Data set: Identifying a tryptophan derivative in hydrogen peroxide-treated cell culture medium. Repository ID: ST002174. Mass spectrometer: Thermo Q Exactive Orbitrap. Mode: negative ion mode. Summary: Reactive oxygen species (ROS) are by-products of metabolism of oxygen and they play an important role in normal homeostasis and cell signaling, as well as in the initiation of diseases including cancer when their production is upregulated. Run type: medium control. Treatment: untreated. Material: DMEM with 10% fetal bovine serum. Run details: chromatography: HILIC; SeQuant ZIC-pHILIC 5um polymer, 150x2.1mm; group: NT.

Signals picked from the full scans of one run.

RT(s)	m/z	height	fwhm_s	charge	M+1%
214	124.000	2.5e4	17	-	-
216	202.029	9.3e4	15	-	-
216	162.959	8.5e4	195	-	-
216	114.937	4.9e4	12	-	-
216	139.975	3.2e4	109	-	-
216	628.521	3.1e4	33	-	-
216	186.999	2.5e4	22	-	-
216	190.050	2.5e4	25	-	-
216	88.386	2.4e4	9	-	-
216	253.217	2.4e4	12	-	-
216	149.035	2.1e4	24	-	-
217	192.066	3.9e4	28	-	-
217	272.019	2.3e4	39	-	-
218	112.919	1.4e5	16	-	-
218	213.055	5.8e4	10	-	-
218	140.965	5.1e4	40	-	-
218	164.034	4.3e4	26	-	-
218	193.107	2.9e4	24	-	-
220	188.035	9.9e4	20	-	-
220	172.991	9.0e4	11	-	-
220	151.039	8.9e4	12	-	-
220	80.011	8.8e4	45	-	-
220	137.023	8.7e4	17	-	-
221	106.021	1.7e5	14	-	-
221	107.056	5.8e4	8	-	-
221	228.931	5.4e4	49	-	-
221	180.957	4.6e4	22	-	-
221	180.033	4.0e4	17	-	-
221	293.176	2.8e4	28	-	-
221	311.169	2.8e4	16	-	-
222	122.966	7.4e4	197	-	-
222	116.927	4.9e4	56	-	-
222	171.011	3.3e4	16	-	-
222	222.915	3.3e4	30	-	-
222	233.154	2.8e4	88	-	-
222	240.899	2.4e4	7	-	-
222	138.019	2.4e4	10	-	-
223	131.070	8.5e4	34	-	-
225	160.043	3.9e4	35	-	-
226	93.018	9.4e4	14	-	-
226	179.011	2.8e4	13	-	-
227	174.055	2.5e4	8	-	-
227	253.217	2.3e4	39	-	-
229	168.049	4.8e4	317	-	-
229	120.057	3.7e4	10	-	-
230	93.000	1.6e5	24	-	-
230	82.041	2.9e4	13	-	-
230	122.024	2.4e4	141	-	-
230	134.865	2.2e4	25	-	-
231	74.990	1.8e5	21	-	-
231	93.018	1.5e5	11	-	-
231	203.068	2.7e4	109	-	-
231	259.095	2.7e4	61	-	-
231	125.108	2.4e4	9	-	-
231	190.061	2.3e4	26	-	-
231	113.060	2.1e4	43	-	-
233	129.045	2.6e4	12	-	-
234	93.028	2.7e4	13	-	-
237	134.006	7.2e4	30	-	-
237	166.978	5.2e4	12	-	-
237	250.037	3.6e4	52	-	-
237	135.970	3.1e4	50	-	-
237	265.121	2.3e4	13	-	-
237	181.973	2.2e4	9	-	-
237	141.020	2.2e4	38	-	-
237	239.140	2.2e4	36	-	-
238	172.991	1.4e5	12	-	-
238	91.039	5.5e4	41	-	-
238	209.045	4.6e4	44	-	-
238	116.042	4.6e4	35	-	-
238	164.020	4.5e4	29	-	-
238	141.923	3.8e4	58	-	-
238	156.941	3.7e4	35	-	-
238	305.024	2.5e4	25	-	-
238	186.067	2.3e4	9	-	-
241	83.038	2.8e4	50	-	-
242	107.055	9.5e4	41	-	-
242	105.980	2.6e4	17	-	-
245	106.021	1.8e5	10	-	-
245	158.081	2.2e4	55	-	-
246	106.060	1.7e5	12	-	-
246	94.997	2.7e4	16	-	-
249	96.984	2.5e4	46	-	-
250	102.063	3.2e4	50	-	-
250	293.176	2.5e4	39	-	-
250	213.097	2.1e4	20	-	-
252	188.986	5.8e4	10	-	-
253	135.043	8.4e4	26	-	-
253	136.040	5.7e4	26	-	-
253	180.015	3.5e4	30	-	-
254	128.016	9.5e4	39	-	-
254	131.020	3.7e4	38	-	-
256	154.998	2.8e4	12	-	-
256	163.907	2.5e4	22	-	-
256	132.048	2.4e4	29	-	-
258	105.935	2.0e5	22	-	-
258	125.899	1.4e5	22	-	-
258	195.968	1.2e5	18	-	-
258	107.933	9.6e4	18	-	-
258	125.898	9.4e4	22	-	-
258	214.832	7.5e4	14	-	-
258	212.834	7.3e4	15	-	-
258	194.868	6.6e4	15	-	-
258	134.864	6.4e4	25	-	-
258	196.866	5.4e4	14	-	-
258	203.834	5.0e4	14	-	-
258	221.800	4.7e4	18	-	-
258	205.832	4.2e4	12	-	-
258	223.798	3.9e4	16	-	-
258	205.867	3.6e4	14	-	-
258	233.984	3.4e4	15	-	-
258	130.930	3.1e4	15	-	-
258	159.886	2.2e4	10	-	-
259	132.867	1.5e5	22	-	-
259	204.934	5.4e4	26	-	-
259	127.896	5.3e4	22	-	-
259	134.865	5.0e4	22	-	-
259	203.868	4.0e4	12	-	-
259	159.055	3.7e4	19	-	-
259	225.796	3.6e4	16	-	-
259	216.830	2.4e4	15	-	-
259	271.131	2.2e4	30	-	-
261	154.941	8.4e4	20	-	-
261	206.932	2.8e4	18	-	-
261	190.050	2.1e4	13	-	-
263	172.040	1.2e5	38	-	-
263	139.070	3.2e4	78	-	-
263	136.862	3.0e4	23	-	-
263	96.032	2.9e4	59	-	-
263	219.099	2.8e4	22	-	-
263	146.048	2.6e4	114	-	-
263	232.120	2.2e4	15	-	-
264	183.052	2.6e4	58	-	-
264	194.973	2.6e4	15	-	-
264	162.086	2.1e4	27	-	-
265	199.073	1.4e5	43	-	-
265	144.044	9.4e4	8	-	-
265	197.967	4.8e4	19	-	-
265	199.081	4.8e4	16	-	-
265	185.057	4.2e4	35	-	-
265	191.076	3.8e4	50	-	-
265	185.046	3.7e4	53	-	-
265	173.065	3.5e4	62	-	-
265	111.038	3.4e4	81	-	-
265	96.019	3.2e4	63	-	-
265	268.095	3.1e4	34	-	-
265	195.088	3.0e4	95	-	-
265	192.077	3.0e4	72	-	-
265	166.098	2.9e4	76	-	-
265	148.087	2.6e4	80	-	-
265	254.105	2.6e4	23	-	-
265	135.019	2.4e4	136	-	-
265	192.052	2.4e4	17	-	-
265	242.116	2.2e4	23	-	-
267	107.056	1.2e5	21	-	-
267	143.035	9.7e4	67	-	-
267	135.038	4.0e4	30	-	-
267	228.100	3.7e4	28	-	-
267	83.038	3.5e4	32	-	-
267	125.054	3.4e4	107	-	-
267	109.060	3.1e4	31	-	-
267	203.104	3.1e4	45	-	-
267	119.048	3.0e4	106	-	-
267	147.075	2.8e4	53	-	-
267	132.030	2.8e4	47	-	-
267	162.041	2.7e4	34	-	-
267	220.936	2.5e4	37	-	-
267	132.083	2.5e4	62	-	-
267	188.065	2.4e4	12	-	-
267	153.041	2.3e4	17	-	-
268	190.054	1.1e5	49	-	-
268	107.016	7.8e4	8	-	-
268	105.058	6.3e4	15	-	-
268	162.055	4.2e4	17	-	-
268	94.963	3.0e4	13	-	-
268	159.102	2.1e4	16	-	-
269	162.902	8.5e4	11	-	-
269	93.018	7.1e4	22	-	-
269	164.899	4.1e4	13	-	-
269	122.032	2.7e4	24	-	-
269	133.991	2.3e4	9	-	-
271	150.049	2.6e4	69	-	-
272	182.046	7.4e4	66	-	-
272	178.050	6.7e4	44	-	-
272	199.062	6.0e4	65	-	-
272	187.098	5.7e4	43	-	-
272	254.116	3.8e4	17	-	-
272	93.028	3.6e4	88	-	-
272	181.051	3.5e4	23	-	-
272	153.077	3.5e4	42	-	-
272	195.067	3.1e4	68	-	-
272	107.060	3.0e4	53	-	-
272	97.003	2.7e4	15	-	-
272	126.055	2.5e4	99	-	-
272	226.092	2.5e4	47	-	-
272	145.059	2.5e4	72	-	-
272	202.109	2.4e4	58	-	-
272	141.020	2.4e4	10	-	-
272	230.068	2.3e4	104	-	-
272	247.095	2.1e4	24	-	-
